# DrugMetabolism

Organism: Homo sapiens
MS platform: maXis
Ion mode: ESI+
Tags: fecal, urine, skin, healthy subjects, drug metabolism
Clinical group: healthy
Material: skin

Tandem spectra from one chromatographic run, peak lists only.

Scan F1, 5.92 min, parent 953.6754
949.7222,0.020  950.7221,0.007  953.6746,1.000

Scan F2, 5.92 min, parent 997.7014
993.7466,0.026  994.7508,0.008  997.7013,1.000

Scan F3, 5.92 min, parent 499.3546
83.0794,0.118  85.0944,0.457  89.0533,1.000  111.1118,0.118  113.1290,0.091  117.0839,0.123  133.0811,0.886  144.0722,0.788  155.0944,0.152  166.0875,0.745  177.1086,0.803  188.1015,0.933  210.1147,0.344  221.1388,0.170  232.1267,0.273  254.1415,0.189  277.1506,0.093  331.1732,0.105  333.1891,0.105  362.2146,0.105  373.2139,0.512  373.7138,0.198  377.2166,0.312  421.2374,0.218  481.2648,0.325  496.8177,0.095  497.3885,0.157  499.3550,0.263

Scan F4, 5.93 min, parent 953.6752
949.7219,0.025  950.7246,0.009  953.6749,1.000

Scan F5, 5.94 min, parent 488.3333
89.0539,0.061  97.0929,0.007  99.1116,0.009  102.0630,0.014  124.0762,0.011  133.0813,0.061  144.0717,0.007  155.0950,0.027  166.0851,0.005  177.1094,0.037  199.1227,0.015  221.1384,0.013  243.1466,0.006  488.3320,1.000

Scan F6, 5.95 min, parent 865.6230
861.6671,0.010  865.6220,1.000

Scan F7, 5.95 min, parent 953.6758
949.6484,0.010  949.7172,0.024  950.7264,0.011  953.6743,1.000

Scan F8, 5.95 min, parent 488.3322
85.0925,0.011  89.0538,0.030  133.0814,0.039  146.0929,0.008  155.0920,0.010  155.1827,0.011  161.1223,0.007  163.1438,0.010  166.0884,0.016  169.1932,0.008  171.0566,0.008  177.1094,0.028  219.1194,0.008  221.1373,0.020  239.1479,0.009  265.0730,0.007  327.2065,0.009  351.1975,0.014  358.2697,0.008  362.2308,0.011  405.3557,0.008  422.2975,0.010  477.3346,0.028  481.2648,0.010  484.0156,0.010  484.2203,0.008  485.3703,0.011  488.3322,1.000

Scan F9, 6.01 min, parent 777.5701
773.6149,0.011  777.5695,1.000

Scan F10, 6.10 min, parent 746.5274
117.0846,0.885  157.1134,0.367  175.1295,0.738  185.1141,0.539  186.1209,0.478  215.1430,0.885  233.1715,0.444  243.1564,0.264  244.1642,0.580  273.1872,1.000  302.2058,0.723  331.2179,0.316  360.2500,0.256  389.2512,0.505  429.3731,0.601  430.3763,0.341  447.2930,0.556  503.3150,0.312  505.3389,0.567  563.3781,0.296  619.4034,0.292  621.4197,0.456  679.4578,0.375  742.9952,0.556  743.4907,0.399  743.5325,0.271  743.9995,0.288  744.8411,0.761

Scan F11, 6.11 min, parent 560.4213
87.0369,0.065  99.0762,0.082  101.0915,0.092  115.0707,0.062  115.1066,0.565  116.1111,0.036  117.0862,0.784  118.0874,0.084  135.0897,0.035  137.1015,0.062  156.0739,0.035  159.1345,0.053  166.1241,0.042  173.1509,0.319  174.1587,0.044  175.1284,0.465  177.1101,0.040  231.1911,0.060  233.1737,0.251  234.1778,0.058  291.2173,0.111  349.2547,0.048  407.3045,0.039  417.2435,0.049  557.3283,0.065  557.4377,1.000  558.4418,0.513  560.4263,0.059

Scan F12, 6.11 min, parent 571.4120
81.0242,0.623  99.0371,0.062  99.0740,0.155  101.0888,0.120  115.1068,0.843  117.0862,0.373  159.1388,0.060  173.1511,1.000  174.1538,0.144  175.1303,0.211  185.1323,0.569  214.1532,0.726  231.1933,0.206  232.1967,0.097  233.1734,0.144  243.1775,0.214  272.2005,0.100  311.2155,0.084  369.2562,0.072  427.3051,0.118  429.2806,0.157  445.3116,0.105  485.3409,0.074  487.3266,0.069  543.3900,0.083  561.3973,0.079  568.4297,0.077  569.4287,0.176

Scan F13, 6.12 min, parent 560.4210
87.0403,0.027  99.0750,0.106  101.0916,0.081  115.0708,0.104  115.1067,0.658  116.1109,0.068  117.0863,1.000  118.0887,0.040  133.0785,0.030  135.0953,0.064  157.1210,0.048  159.1380,0.031  173.1499,0.441  174.1488,0.078  175.1298,0.697  176.1327,0.047  203.1612,0.031  231.1917,0.041  233.1716,0.400  234.1766,0.036  291.2187,0.108  349.2580,0.034  350.2633,0.027  407.3200,0.024  503.3310,0.030  557.4394,0.179  558.4473,0.141  560.4167,0.078

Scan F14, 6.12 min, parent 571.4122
81.0241,0.647  99.0735,0.093  101.0896,0.133  115.1062,0.925  116.1071,0.077  117.0853,0.441  159.1363,0.055  173.1509,1.000  174.1553,0.064  175.1313,0.250  185.1305,0.694  197.1103,0.064  214.1535,0.907  231.1930,0.508  232.1923,0.060  233.1747,0.238  243.1762,0.236  255.1560,0.069  272.1937,0.108  289.2361,0.065  371.2510,0.119  387.2705,0.102  405.3131,0.055  427.3043,0.068  429.2823,0.182  485.3404,0.086  552.4995,0.078  569.4376,0.264

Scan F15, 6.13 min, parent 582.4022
89.0511,0.009  99.1164,0.016  110.0981,0.010  113.0519,0.009  119.0791,0.009  123.1141,0.009  147.1123,0.011  173.1451,0.013  177.1106,0.013  197.0754,0.009  211.1311,0.010  214.1484,0.014  283.2769,0.010  337.0967,0.009  427.2917,0.009  429.2852,0.009  549.0225,0.010  558.0109,0.009  579.4075,0.033  579.4937,0.014  579.6573,0.014  579.9183,0.023  580.3788,0.011  580.4258,0.050  582.4036,1.000

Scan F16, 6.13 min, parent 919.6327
89.0539,0.006  127.1051,0.006  133.0803,0.010  144.0705,0.006  181.1187,0.007  191.0802,0.008  215.1420,0.006  227.1968,0.021  228.2051,0.010  260.2520,0.007  309.2622,0.009  328.2092,0.006  365.1412,0.007  429.3683,0.010  524.3383,0.010  563.4778,0.007  748.3604,0.006  824.5774,0.006  833.4725,0.007  892.4875,0.006  915.6121,0.014  915.6809,0.017  916.6038,0.010  916.6693,0.015  916.9535,0.007  917.6059,0.027  917.6865,0.036  919.6318,1.000

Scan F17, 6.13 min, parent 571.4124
81.0247,0.608  99.0753,0.108  101.0905,0.108  115.1072,0.804  116.1078,0.055  117.0864,0.429  157.1171,0.059  173.1507,1.000  174.1540,0.127  175.1298,0.189  185.1322,0.694  214.1529,0.838  231.1935,0.319  233.1715,0.173  243.1756,0.242  272.1958,0.169  289.2379,0.107  311.2177,0.052  369.2606,0.068  371.2376,0.099  387.2689,0.054  429.2818,0.123  430.2841,0.053  485.3473,0.056  487.3305,0.060  493.4105,0.057  543.3813,0.051  569.4377,0.129

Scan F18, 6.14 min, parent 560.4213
97.0946,0.035  99.0736,0.054  101.0908,0.083  115.0714,0.107  115.1068,0.480  117.0860,1.000  118.0882,0.099  125.0897,0.027  135.1013,0.033  157.1168,0.045  159.1313,0.027  173.1194,0.024  173.1506,0.479  174.1448,0.050  175.1299,0.479  176.1309,0.068  193.7764,0.028  203.1597,0.034  204.1551,0.027  231.2012,0.027  233.1735,0.228  235.1829,0.024  291.2143,0.068  309.2219,0.024  397.3451,0.027  557.3781,0.028  557.4426,0.091  558.4667,0.037

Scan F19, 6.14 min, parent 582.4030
81.0260,0.009  115.1083,0.012  117.0809,0.007  133.0803,0.007  155.0945,0.007  173.1499,0.030  174.1488,0.006  177.1122,0.008  185.1305,0.017  214.1549,0.018  231.1931,0.007  233.1574,0.007  238.1040,0.005  272.1976,0.009  277.1813,0.007  389.2659,0.006  423.3443,0.007  488.3307,0.006  559.0267,0.006  561.5046,0.012  568.1865,0.005  571.9080,0.008  573.1781,0.005  579.4371,0.016  579.9314,0.014  580.4257,0.021  582.4019,1.000

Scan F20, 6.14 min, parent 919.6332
117.0909,0.007  146.1028,0.006  172.1252,0.009  175.0457,0.008  175.1300,0.009  177.1083,0.008  227.1941,0.011  233.1858,0.006  255.2352,0.007  283.1722,0.007  291.2275,0.007  411.3707,0.009  429.3571,0.008  469.8227,0.008  517.3762,0.007  589.0247,0.007  731.2601,0.007  778.4698,0.007  823.5635,0.009  915.5961,0.009  915.6642,0.013  915.9344,0.007  916.4818,0.007  916.5985,0.016  916.6967,0.009  917.0815,0.008  917.6894,0.043  919.6315,1.000

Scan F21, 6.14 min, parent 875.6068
95.0802,0.006  196.1338,0.007  207.1298,0.006  227.1979,0.024  228.1989,0.007  244.1698,0.009  284.8756,0.006  307.1509,0.007  383.2734,0.006  429.3746,0.019  430.3784,0.011  451.3579,0.026  469.3693,0.006  486.2020,0.007  506.3518,0.006  623.0448,0.006  678.5923,0.010  757.5226,0.006  773.4973,0.006  779.5526,0.007  871.5961,0.007  871.6534,0.018  872.6111,0.012  872.6646,0.016  873.4621,0.007  873.5647,0.013  873.6664,0.049  875.6056,1.000

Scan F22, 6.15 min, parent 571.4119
81.0251,0.724  101.0911,0.145  115.0720,0.101  115.1066,0.676  117.0849,0.448  173.1505,1.000  174.1537,0.180  175.1312,0.131  185.1318,0.630  214.1526,0.996  215.1550,0.070  231.1934,0.286  232.1942,0.067  233.1729,0.170  243.1753,0.487  289.2376,0.073  301.7204,0.075  311.2166,0.081  317.1735,0.092  347.2786,0.103  369.2629,0.118  371.2387,0.068  427.3018,0.071  429.2831,0.061  485.3365,0.081  487.3236,0.103  568.3857,0.061  569.4414,0.243

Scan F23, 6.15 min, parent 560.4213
99.0752,0.152  101.0925,0.135  108.0816,0.125  115.0693,0.169  115.1063,0.765  116.1100,0.081  117.0859,1.000  118.0907,0.102  125.0920,0.034  133.0762,0.043  137.1048,0.050  157.1174,0.037  173.1151,0.059  173.1495,0.413  174.1384,0.078  175.1297,0.638  176.1369,0.062  203.1601,0.042  231.1934,0.029  233.1720,0.369  234.1757,0.071  291.2159,0.048  292.2191,0.051  349.2587,0.103  465.3315,0.048  557.4282,0.096  558.4428,0.051  560.4161,0.038

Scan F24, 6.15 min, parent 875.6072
227.1958,0.006  228.2026,0.007  244.1699,0.005  337.1006,0.005  429.3679,0.005  779.5558,0.008  796.4194,0.006  871.6148,0.008  871.6564,0.014  871.7040,0.006  872.6569,0.009  873.5677,0.011  873.6620,0.023  875.6077,1.000

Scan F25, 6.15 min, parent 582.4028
91.0448,0.007  115.1052,0.027  173.0699,0.007  173.1474,0.008  175.1231,0.007  226.9163,0.010  243.1736,0.010  267.1562,0.008  272.1997,0.007  290.9412,0.010  291.1595,0.007  311.1792,0.010  337.1036,0.014  355.2432,0.007  364.8228,0.009  374.2282,0.008  400.3510,0.007  488.3016,0.008  503.3300,0.007  565.4340,0.008  569.2336,0.007  573.9166,0.009  579.4278,0.026  579.9142,0.019  580.4295,0.011  582.4022,1.000

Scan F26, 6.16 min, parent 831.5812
100.9971,0.005  137.0495,0.007  175.1366,0.006  206.0839,0.007  227.1976,0.012  228.1997,0.008  277.1421,0.008  291.2171,0.008  353.2325,0.006  387.2668,0.005  515.4125,0.006  517.3522,0.008  648.9903,0.005  671.5981,0.006  717.5165,0.007  735.5319,0.013  736.5357,0.007  750.8432,0.006  827.5607,0.011  827.6251,0.033  828.5635,0.017  828.6301,0.013  828.8909,0.006  829.5398,0.015  829.6304,0.040  829.7318,0.005  830.0293,0.011  831.5810,1.000

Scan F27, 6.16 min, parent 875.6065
227.1963,0.010  675.4263,0.009  676.4250,0.006  779.5660,0.007  822.5632,0.007  871.6450,0.022  872.6371,0.013  873.6588,0.039  875.6064,1.000

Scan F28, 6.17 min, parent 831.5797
227.2001,0.014  228.1977,0.006  327.2575,0.005  353.2623,0.006  365.1408,0.006  395.9463,0.005  516.4080,0.006  735.5360,0.007  736.5458,0.007  811.5693,0.007  827.4714,0.006  827.6246,0.018  828.0250,0.006  828.5771,0.006  828.6307,0.016  829.6419,0.049  831.5786,1.000

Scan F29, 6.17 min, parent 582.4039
115.1036,0.019  149.1273,0.016  167.1048,0.023  177.1059,0.016  185.1305,0.023  214.1478,0.016  225.1412,0.014  227.0372,0.013  245.8379,0.016  253.2581,0.013  271.1658,0.017  321.2743,0.013  399.2999,0.012  411.3707,0.026  425.3211,0.015  427.3038,0.017  482.3088,0.015  483.3664,0.015  501.8788,0.013  564.9487,0.016  579.3635,0.018  579.4125,0.032  579.4880,0.014  579.6574,0.017  580.3993,0.014  580.4705,0.024  580.5291,0.017  582.4031,1.000

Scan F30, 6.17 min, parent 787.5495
87.0288,0.015  115.0720,0.024  166.1241,0.014  175.1255,0.011  206.1362,0.012  228.2147,0.011  244.1634,0.018  302.7003,0.014  337.0971,0.019  365.1370,0.019  366.1395,0.024  411.3568,0.014  429.3766,0.011  563.3766,0.015  691.5123,0.025  783.5399,0.061  783.6022,0.038  783.8717,0.084  784.2042,0.084  784.5626,0.028  784.5957,0.031  784.8569,0.012  785.0600,0.013  785.5405,0.069  785.6050,0.045  785.9150,0.011  786.0389,0.049  787.5527,1.000

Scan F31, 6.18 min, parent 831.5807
175.1308,0.009  227.2014,0.006  827.5631,0.007  827.6213,0.013  828.6265,0.008  828.6558,0.008  829.5803,0.010  829.6309,0.028  831.5812,1.000

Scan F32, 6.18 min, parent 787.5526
108.0822,0.010  115.0689,0.010  117.0827,0.012  141.0860,0.008  195.1465,0.012  227.1998,0.012  233.1721,0.007  255.1496,0.009  260.2326,0.008  365.1345,0.015  366.1363,0.017  411.3611,0.009  589.5347,0.011  679.4589,0.007  692.4910,0.008  783.5393,0.027  783.6026,0.011  783.8679,0.051  783.9370,0.008  784.0547,0.008  784.1931,0.028  784.4224,0.008  784.5526,0.030  785.0349,0.008  785.5391,0.043  785.5981,0.039  786.0304,0.018  787.5532,1.000

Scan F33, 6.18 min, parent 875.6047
204.1558,0.006  215.1425,0.012  227.1951,0.017  228.2033,0.006  325.8854,0.007  403.3388,0.006  409.2736,0.012  411.3641,0.012  438.7828,0.006  465.1527,0.007  467.2971,0.007  467.8131,0.011  497.3452,0.007  779.5081,0.006  779.5544,0.009  780.5622,0.007  787.0245,0.007  787.5504,0.006  795.5301,0.008  796.5659,0.006  871.6537,0.020  872.6086,0.013  872.6564,0.014  873.4105,0.006  873.5975,0.010  873.6702,0.045  873.9503,0.006  875.6061,1.000

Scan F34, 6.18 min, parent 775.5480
81.0214,0.198  99.0760,0.403  101.0915,0.195  115.0687,0.252  117.0859,0.610  157.1008,0.388  157.1158,0.336  175.1289,0.358  186.1219,1.000  215.1397,0.541  233.1686,0.210  235.1569,0.257  244.1647,0.599  273.1863,0.447  302.2066,0.358  331.2321,0.531  331.7307,0.167  337.1063,0.291  389.2499,0.303  389.7686,0.175  447.2957,0.270  563.3824,0.404  564.3759,0.243  621.4216,0.334  679.4572,0.200  691.4982,0.180  773.5370,0.167  773.5690,0.248

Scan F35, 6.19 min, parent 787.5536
117.0859,0.006  228.2005,0.006  264.1882,0.005  365.1402,0.008  588.5377,0.011  783.5349,0.020  783.5820,0.014  783.8685,0.018  784.0646,0.014  784.1993,0.017  784.5193,0.010  784.5679,0.012  784.8859,0.006  785.0608,0.011  785.5283,0.033  785.6012,0.028  786.0331,0.050  787.5533,1.000

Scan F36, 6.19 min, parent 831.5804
227.1963,0.009  631.3938,0.009  827.6192,0.015  828.5597,0.006  828.6075,0.009  829.5491,0.010  829.6346,0.024  831.5797,1.000

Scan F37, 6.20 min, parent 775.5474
99.0745,0.265  101.0911,0.346  115.0699,0.348  117.0890,0.658  157.0999,0.565  159.1329,0.261  175.1281,0.599  186.1195,1.000  215.1437,0.728  233.1732,0.531  244.1651,0.949  273.1831,0.644  302.2078,0.444  331.2220,0.293  337.1053,0.268  389.2529,0.526  445.2746,0.325  447.2935,0.569  448.2936,0.257  505.3358,0.580  506.3408,0.219  561.3497,0.214  621.4127,0.259  679.4500,0.246  679.4709,0.229  735.4809,0.229  737.5036,0.406  772.5186,0.231

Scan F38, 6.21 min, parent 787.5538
175.1276,0.007  186.1173,0.005  365.1369,0.011  429.2796,0.005  505.3321,0.006  588.5396,0.006  604.5280,0.006  750.5961,0.006  783.5416,0.011  783.5875,0.009  783.8646,0.019  784.0612,0.016  784.2020,0.020  784.5448,0.014  785.0684,0.006  785.5274,0.047  785.6055,0.020  786.0321,0.058  787.5534,1.000

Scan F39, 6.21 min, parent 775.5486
99.0739,0.611  115.0706,0.258  117.0861,1.000  157.1008,0.363  157.1163,0.462  175.1314,0.560  185.1162,0.298  186.1206,0.902  215.1403,0.834  233.1768,0.308  244.1658,0.643  273.1848,0.766  291.2147,0.291  302.2090,0.593  302.7047,0.300  313.1937,0.261  331.2312,0.448  389.2517,0.495  438.2862,0.280  445.2836,0.278  447.2924,0.849  505.3346,0.333  563.3810,0.674  621.4178,0.689  622.4229,0.309  679.4582,0.337  737.5029,0.482  775.5504,0.355

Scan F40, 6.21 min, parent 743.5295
115.0721,0.008  117.0823,0.011  144.1187,0.005  166.1261,0.016  175.1292,0.019  213.1138,0.007  216.1409,0.005  227.1905,0.007  233.1706,0.005  262.2070,0.005  299.0634,0.007  348.1949,0.005  365.1298,0.006  411.3687,0.005  423.3600,0.006  424.3613,0.006  481.3333,0.005  545.3639,0.006  723.4588,0.005  739.5631,0.010  740.5279,0.009  740.9703,0.006  741.3976,0.006  741.5743,0.043  742.0094,0.011  743.5277,1.000

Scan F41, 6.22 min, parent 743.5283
99.0741,0.005  108.0799,0.005  117.0866,0.018  137.1013,0.006  175.1301,0.010  227.2005,0.006  233.1759,0.006  291.2163,0.006  739.5566,0.006  741.5836,0.035  743.5280,1.000

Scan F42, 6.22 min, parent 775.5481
81.0240,0.242  99.0737,0.230  101.0911,0.251  115.0699,0.336  117.0857,0.567  157.1003,0.499  157.1172,0.295  175.1287,0.404  177.1145,0.227  185.1161,0.244  186.1207,1.000  215.1424,0.979  233.1733,0.466  244.1642,0.784  273.1853,0.568  302.2070,0.413  331.2212,0.335  389.2534,0.477  447.2931,0.445  448.2962,0.286  505.3344,0.420  563.3723,0.436  621.4172,0.417  679.4597,0.329  737.4977,0.475  771.5220,0.344  772.0133,0.585  775.5493,0.369

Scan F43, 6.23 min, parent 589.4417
81.0591,0.158  101.0900,0.246  108.0771,0.132  115.0675,0.205  115.1069,0.432  117.0844,0.953  127.0589,0.110  137.1022,0.218  147.1067,0.126  151.0928,0.126  173.1526,0.479  174.1531,0.186  175.1327,0.981  176.1353,0.120  193.0816,0.114  261.2071,0.110  283.2635,0.139  284.2579,0.107  291.2121,0.196  374.1998,0.107  411.3589,0.164  412.3616,0.218  413.3730,0.211  558.0194,0.183  586.0162,0.183  586.0521,0.151  586.4388,1.000  587.4359,0.404

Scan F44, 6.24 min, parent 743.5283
99.0755,0.008  101.0948,0.008  115.0716,0.006  117.0867,0.025  175.1293,0.019  227.2037,0.006  233.1699,0.011  291.2147,0.008  543.3510,0.005  739.5680,0.006  740.5659,0.013  741.5803,0.042  743.5276,1.000

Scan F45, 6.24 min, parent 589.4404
79.0587,0.051  89.0552,0.052  99.0756,0.123  101.0873,0.048  115.0682,0.123  115.1077,0.786  117.0854,1.000  118.0877,0.060  119.0970,0.066  157.1177,0.114  173.1502,0.592  175.0708,0.048  175.1288,0.587  188.1343,0.054  203.1645,0.090  231.1844,0.093  233.1713,0.422  234.1756,0.099  253.2255,0.048  291.2206,0.208  292.2216,0.061  310.2957,0.073  349.2490,0.054  411.3578,0.070  447.3996,0.066  586.4338,0.444  587.4326,0.182  587.4872,0.067

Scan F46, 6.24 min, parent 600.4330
81.0239,0.496  101.0898,0.205  115.1066,1.000  117.0856,0.275  173.1476,0.983  174.1537,0.289  175.1291,0.365  185.1316,0.457  214.1548,0.604  215.1590,0.113  231.1958,0.535  232.1976,0.127  233.1701,0.172  243.1707,0.396  244.1817,0.119  272.1932,0.174  289.2372,0.156  291.2079,0.209  301.2185,0.125  347.2739,0.107  369.2590,0.107  371.2376,0.199  429.2852,0.271  485.3438,0.193  597.4284,0.123  598.4167,0.238  598.4612,0.137  600.4343,0.146

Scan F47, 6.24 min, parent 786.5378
115.0746,0.015  159.1350,0.017  175.1296,0.039  184.0725,0.015  186.1195,0.019  227.1991,0.027  233.1712,0.024  244.1671,0.024  255.1578,0.013  255.2308,0.023  273.1877,0.013  365.1341,0.022  389.2567,0.030  411.3660,0.024  412.3732,0.019  448.2930,0.016  456.8442,0.014  604.5339,0.019  621.4196,0.014  783.4731,0.018  783.5344,0.077  783.8698,0.076  784.0571,0.036  784.1996,0.061  784.5523,0.057  784.5877,0.046  784.8671,0.026  786.5396,1.000

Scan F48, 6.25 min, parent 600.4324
81.0251,0.564  99.0752,0.067  101.0898,0.185  115.1071,0.700  116.1097,0.067  117.0868,0.310  173.1507,1.000  174.1558,0.083  175.1294,0.169  185.1333,0.579  214.1546,0.948  231.1931,0.351  233.1730,0.164  243.1745,0.439  255.1601,0.064  272.1976,0.242  272.6947,0.114  289.2318,0.055  311.2152,0.059  347.2803,0.078  371.2386,0.096  387.2657,0.063  427.3026,0.097  430.2818,0.076  445.3205,0.058  487.3314,0.085  543.3896,0.096  597.4489,0.076

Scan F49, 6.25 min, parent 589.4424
99.0761,0.026  101.0899,0.113  115.0678,0.103  115.1062,0.522  116.1054,0.025  117.0862,1.000  118.0886,0.048  135.0979,0.052  157.1219,0.041  173.1517,0.447  174.1393,0.042  175.1294,0.479  176.1343,0.061  186.1216,0.030  203.1633,0.033  231.1541,0.038  233.1723,0.344  234.1694,0.026  235.1809,0.026  291.2124,0.108  349.2561,0.053  407.3072,0.057  408.3027,0.026  558.0045,0.030  586.0541,0.041  586.4307,0.103  587.0677,0.026  587.4362,0.045

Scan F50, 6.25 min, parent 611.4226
95.0788,0.010  115.1059,0.013  117.0850,0.009  125.0892,0.008  133.0873,0.006  173.1554,0.018  205.1932,0.012  214.1501,0.025  215.1566,0.006  233.1722,0.008  243.1714,0.009  272.1950,0.013  301.7157,0.006  325.1818,0.007  423.3667,0.042  424.3711,0.011  425.3721,0.010  426.3852,0.014  485.3973,0.006  534.8067,0.007  601.4470,0.008  604.4252,0.006  608.4127,0.006  609.4453,0.007  609.5032,0.007  611.4241,1.000

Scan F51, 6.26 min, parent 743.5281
87.0377,0.008  108.0797,0.009  115.0707,0.009  117.0882,0.014  159.1325,0.007  166.1216,0.008  175.1295,0.026  191.1428,0.008  199.1694,0.007  200.1714,0.007  232.1083,0.012  233.1764,0.020  236.1815,0.006  257.2414,0.008  299.0591,0.007  349.2575,0.007  360.2553,0.007  434.2979,0.007  435.2754,0.009  483.3636,0.006  496.8349,0.009  699.4608,0.006  719.7803,0.007  739.5397,0.011  739.5842,0.011  740.5808,0.015  741.5807,0.082  743.5291,1.000
